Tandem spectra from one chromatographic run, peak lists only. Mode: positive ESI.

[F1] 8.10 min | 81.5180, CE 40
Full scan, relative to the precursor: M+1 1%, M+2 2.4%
56.965 (100);
76.515 (54);
67.510 (32);
58.505 (7);
54.034 (3);
68.756 (3);
59.521 (3);
52.558 (2)

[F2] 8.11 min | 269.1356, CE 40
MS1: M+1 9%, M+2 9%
60.495 (100);
182.181 (99);
223.547 (93);
195.172 (91);
110.338 (84);
54.984 (83);
99.563 (80)

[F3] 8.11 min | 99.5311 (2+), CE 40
56.965 (100);
76.515 (44);
85.521 (34);
67.510 (33);
87.004 (33);
113.964 (31);
79.018 (18);
88.023 (11);
97.010 (10);
84.506 (10);
116.704 (9);
173.669 (8);
183.778 (8);
136.922 (8);
197.047 (8);
50.463 (7);
111.331 (7);
69.190 (7);
64.172 (7)

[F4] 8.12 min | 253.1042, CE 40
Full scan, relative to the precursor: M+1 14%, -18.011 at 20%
54.222 (100);
247.854 (97);
150.690 (97);
125.406 (91);
217.129 (91);
123.205 (87)

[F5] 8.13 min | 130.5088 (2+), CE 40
87.004 (100);
97.009 (28);
96.009 (26);
113.964 (17);
88.004 (11);
85.521 (11);
98.512 (11);
88.023 (9);
76.515 (9);
56.965 (7);
97.028 (6);
87.505 (5);
115.964 (5);
77.999 (4);
106.014 (4);
133.975 (4);
72.937 (3);
60.045 (3);
86.506 (3);
99.512 (3);
86.007 (2);
172.952 (2);
125.961 (2);
116.972 (2);
148.977 (2)

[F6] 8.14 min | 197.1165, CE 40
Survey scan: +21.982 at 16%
74.931 (100);
174.986 (46);
144.966 (43);
139.075 (32);
53.939 (31);
123.081 (31);
113.964 (29);
72.937 (27);
138.067 (26);
177.812 (25);
111.039 (24);
131.973 (24);
142.916 (23)

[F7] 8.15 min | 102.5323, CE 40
56.965 (100);
88.023 (30);
79.018 (24);
61.040 (4);
97.029 (3)

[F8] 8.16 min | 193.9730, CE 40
135.044 (100);
107.049 (19);
58.066 (16)

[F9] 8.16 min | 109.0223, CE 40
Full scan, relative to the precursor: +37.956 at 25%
87.004 (100);
96.009 (25);
86.006 (15);
77.999 (6);
72.937 (6);
90.948 (4)

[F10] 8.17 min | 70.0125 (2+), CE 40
90.055 (100);
98.490 (88);
118.326 (86);
80.805 (81);
55.254 (80);
125.447 (77);
80.437 (69)

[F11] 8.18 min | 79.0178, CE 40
56.965 (100);
67.510 (37);
76.515 (34);
60.045 (8);
58.505 (6);
61.040 (5);
52.896 (4);
74.975 (4);
63.623 (4);
72.538 (4);
52.647 (4)

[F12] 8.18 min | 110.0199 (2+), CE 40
87.004 (100);
113.963 (32);
96.009 (30);
131.974 (21);
72.937 (6);
87.506 (5);
77.999 (5);
76.515 (5);
56.965 (4);
98.512 (4);
97.009 (3);
90.948 (3);
85.520 (3);
88.005 (2);
86.006 (2);
67.510 (2)

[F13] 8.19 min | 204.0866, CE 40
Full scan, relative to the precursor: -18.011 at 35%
84.960 (100);
116.966 (51);
139.983 (36);
60.045 (30);
52.989 (23)

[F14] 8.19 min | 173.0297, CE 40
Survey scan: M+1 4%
122.019 (100);
150.014 (61);
148.977 (42);
99.003 (42);
86.096 (34);
90.903 (22);
125.961 (21);
71.929 (15);
107.951 (14);
149.940 (12);
89.940 (11);
97.008 (10);
130.967 (5);
132.003 (4);
146.060 (4);
72.937 (4);
78.997 (3);
67.054 (3);
87.917 (3);
134.954 (3);
149.978 (3);
165.922 (3);
167.951 (2);
69.083 (2)

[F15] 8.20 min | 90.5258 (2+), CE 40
56.965 (100);
76.515 (52);
67.510 (47);
79.018 (16);
88.023 (8);
85.520 (7);
58.505 (6);
119.466 (4);
152.101 (4);
79.808 (3);
70.561 (3);
93.735 (3);
131.360 (3)

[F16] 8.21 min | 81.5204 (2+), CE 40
56.965 (100);
76.515 (43);
67.510 (41);
71.029 (10);
136.094 (7);
146.509 (7);
106.482 (6);
149.714 (6);
73.004 (6);
73.067 (6);
86.788 (6);
91.143 (5);
70.456 (5)

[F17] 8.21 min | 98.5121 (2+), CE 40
87.004 (100);
56.965 (75);
113.963 (58);
131.974 (32);
76.515 (29);
57.045 (19);
67.510 (11);
85.520 (10);
72.937 (10);
90.948 (9);
96.009 (9);
72.044 (8);
79.018 (7);
88.023 (7);
108.958 (5);
116.995 (5);
78.248 (5);
87.028 (5);
141.015 (5);
197.043 (5);
77.999 (5);
137.631 (5);
71.888 (4);
71.049 (4)

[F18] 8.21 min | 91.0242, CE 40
56.965 (100);
88.023 (8);
79.018 (4)

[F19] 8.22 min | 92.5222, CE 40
60.958 (100);
77.011 (19);
74.899 (18);
73.006 (18)

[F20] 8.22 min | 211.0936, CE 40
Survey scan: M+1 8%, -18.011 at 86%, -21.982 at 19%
88.953 (100);
84.960 (40);
56.965 (31);
205.035 (25);
146.995 (25);
164.839 (22);
147.164 (21);
162.938 (20);
142.816 (20)

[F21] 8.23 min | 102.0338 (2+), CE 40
56.965 (100);
76.515 (48);
67.510 (43);
88.023 (36);
79.018 (24);
58.505 (10);
60.045 (9);
85.520 (9);
59.061 (4);
61.040 (4);
97.029 (4)

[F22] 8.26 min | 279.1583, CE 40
212.066 (100);
84.960 (92);
123.970 (74);
92.077 (68);
111.010 (67);
61.947 (65);
79.113 (59)

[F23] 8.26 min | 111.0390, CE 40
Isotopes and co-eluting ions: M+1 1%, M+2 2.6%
87.004 (100);
56.965 (38);
96.009 (33);
88.023 (18);
88.004 (16);
97.010 (16);
72.937 (11);
77.013 (6);
77.999 (5);
86.018 (4);
97.028 (4);
108.958 (3);
79.018 (3)

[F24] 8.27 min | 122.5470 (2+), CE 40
88.023 (100);
56.965 (89);
79.018 (85);
76.515 (43);
67.510 (42);
58.505 (10);
70.013 (8);
97.029 (7);
85.521 (6);
88.525 (4);
99.531 (4);
79.520 (3);
90.526 (3)

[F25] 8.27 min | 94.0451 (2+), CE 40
71.029 (100);
80.034 (39);
59.521 (17);
71.530 (14);
68.527 (14);
72.028 (8);
82.537 (7);
80.535 (6);
81.033 (4);
118.035 (4);
50.516 (4);
100.024 (3);
60.022 (3);
77.008 (2);
62.024 (2)

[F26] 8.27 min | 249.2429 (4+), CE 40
140.143 (100);
493.527 (26);
204.137 (22);
92.643 (17);
84.081 (17);
82.248 (16);
127.309 (16);
92.848 (15);
95.693 (15);
251.272 (15);
107.810 (14)

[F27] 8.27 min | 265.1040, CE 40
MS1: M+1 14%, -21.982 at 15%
265.105 (100);
240.686 (26);
85.867 (25);
92.077 (25);
60.870 (24);
79.528 (24);
198.575 (23);
56.281 (22);
67.549 (20)

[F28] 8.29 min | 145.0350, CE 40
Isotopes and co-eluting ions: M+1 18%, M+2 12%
122.019 (100);
97.008 (31);
121.966 (28);
62.929 (18);
84.960 (16);
78.997 (6);
56.965 (4);
99.003 (4);
102.970 (3);
60.987 (2)

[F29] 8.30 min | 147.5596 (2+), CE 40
124.015 (100);
123.964 (87);
64.927 (52);
97.008 (32);
142.026 (22);
88.953 (8);
220.965 (7);
83.013 (7);
247.300 (6);
91.066 (6);
84.960 (6)

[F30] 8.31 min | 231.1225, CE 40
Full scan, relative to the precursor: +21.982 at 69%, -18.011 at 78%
101.194 (100);
147.933 (90);
106.682 (88);
63.372 (87)

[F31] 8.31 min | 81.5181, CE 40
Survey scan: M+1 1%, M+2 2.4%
56.965 (100);
76.515 (50);
67.510 (45);
58.505 (7);
57.780 (3)

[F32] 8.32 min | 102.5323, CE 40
56.965 (100);
88.023 (29);
79.018 (20);
61.040 (4);
97.029 (4)

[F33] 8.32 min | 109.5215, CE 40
87.004 (100);
96.009 (27);
72.937 (6);
77.999 (5);
90.948 (4);
86.007 (4)

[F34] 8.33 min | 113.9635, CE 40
71.029 (100);
80.034 (48);
91.058 (9);
72.937 (6);
90.948 (5);
91.001 (2)

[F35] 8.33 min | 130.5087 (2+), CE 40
87.004 (100);
96.009 (29);
97.010 (27);
113.964 (16);
98.512 (12);
76.515 (11);
88.004 (11);
85.520 (11);
88.023 (8);
87.506 (5);
56.965 (5);
97.028 (5);
115.964 (5);
77.999 (5);
86.006 (4);
99.512 (4);
86.506 (4);
72.937 (4);
106.015 (3);
133.975 (3);
108.958 (2);
60.045 (2);
90.948 (2)

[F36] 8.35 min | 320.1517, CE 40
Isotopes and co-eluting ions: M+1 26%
77.006 (100);
94.032 (36);
169.445 (29);
51.809 (28);
139.764 (24);
103.132 (22);
54.388 (21)

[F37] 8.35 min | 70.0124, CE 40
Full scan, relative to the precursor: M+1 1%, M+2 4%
56.965 (100)

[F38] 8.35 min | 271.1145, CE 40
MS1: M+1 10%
271.115 (100);
142.014 (54);
161.447 (52);
63.615 (48);
163.734 (47);
118.649 (47);
94.347 (40)

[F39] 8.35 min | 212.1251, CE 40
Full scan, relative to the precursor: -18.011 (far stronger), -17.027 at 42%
88.952 (100);
84.960 (28);
56.965 (16);
147.989 (16);
182.173 (15)

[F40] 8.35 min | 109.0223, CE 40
87.004 (100);
96.009 (23);
86.007 (11);
72.937 (6);
77.998 (5);
90.948 (3);
95.012 (2)

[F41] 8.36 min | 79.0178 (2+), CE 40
56.965 (100);
76.515 (50);
67.510 (24);
60.045 (24);
61.040 (8);
52.018 (7);
52.435 (6);
84.924 (6);
107.677 (5);
97.572 (5);
58.903 (5)

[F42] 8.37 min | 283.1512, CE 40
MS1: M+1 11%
92.083 (100);
221.946 (99);
201.826 (90);
61.013 (80)

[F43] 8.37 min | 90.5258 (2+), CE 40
56.965 (100);
76.515 (45);
67.510 (32);
88.023 (8);
85.521 (7);
58.505 (5);
79.018 (5);
71.674 (4);
113.497 (3);
111.293 (3);
60.844 (3)

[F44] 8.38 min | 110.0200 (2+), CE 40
87.004 (100);
113.963 (31);
96.009 (27);
131.974 (19);
87.506 (5);
72.937 (5);
77.999 (5);
98.512 (4);
56.965 (4);
86.006 (3);
90.948 (3);
85.520 (3);
88.004 (3);
97.010 (3);
76.515 (3);
96.510 (2);
88.023 (2);
86.506 (2)

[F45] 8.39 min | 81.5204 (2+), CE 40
56.965 (100);
76.515 (53);
67.510 (44);
85.520 (13);
50.064 (8);
54.086 (8);
52.663 (7);
119.447 (7);
106.679 (7);
91.946 (7)

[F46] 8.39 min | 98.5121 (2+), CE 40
87.004 (100);
56.965 (85);
113.963 (56);
76.515 (48);
131.974 (44);
72.044 (12);
96.009 (10);
57.045 (10);
71.049 (9);
67.510 (9);
90.948 (9);
85.520 (8);
123.142 (7);
77.999 (7);
176.726 (6);
121.526 (6);
79.018 (6);
53.429 (5);
63.850 (5)

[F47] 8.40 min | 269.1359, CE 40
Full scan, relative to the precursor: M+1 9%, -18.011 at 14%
269.134 (100);
52.309 (59);
92.908 (53);
106.174 (51);
50.896 (47);
104.502 (45)

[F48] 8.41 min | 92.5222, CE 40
60.958 (100);
78.512 (36);
55.741 (17)

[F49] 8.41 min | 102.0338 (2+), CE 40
56.965 (100);
76.515 (42);
67.510 (37);
88.023 (29);
79.018 (28);
60.045 (11);
85.521 (8);
97.029 (7);
58.505 (7);
61.040 (4)

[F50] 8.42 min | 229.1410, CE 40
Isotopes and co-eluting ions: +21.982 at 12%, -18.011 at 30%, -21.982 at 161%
229.141 (100);
151.153 (17);
152.035 (15);
69.085 (13)

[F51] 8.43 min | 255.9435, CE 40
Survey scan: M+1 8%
84.960 (100);
219.670 (67);
176.939 (64);
155.529 (62);
137.628 (62);
239.452 (61);
98.822 (59);
80.469 (57);
51.292 (55);
52.078 (54)

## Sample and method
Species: Canis lupus familiaris
MS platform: Thermo Q Exactive Orbitrap
Material: serum
Run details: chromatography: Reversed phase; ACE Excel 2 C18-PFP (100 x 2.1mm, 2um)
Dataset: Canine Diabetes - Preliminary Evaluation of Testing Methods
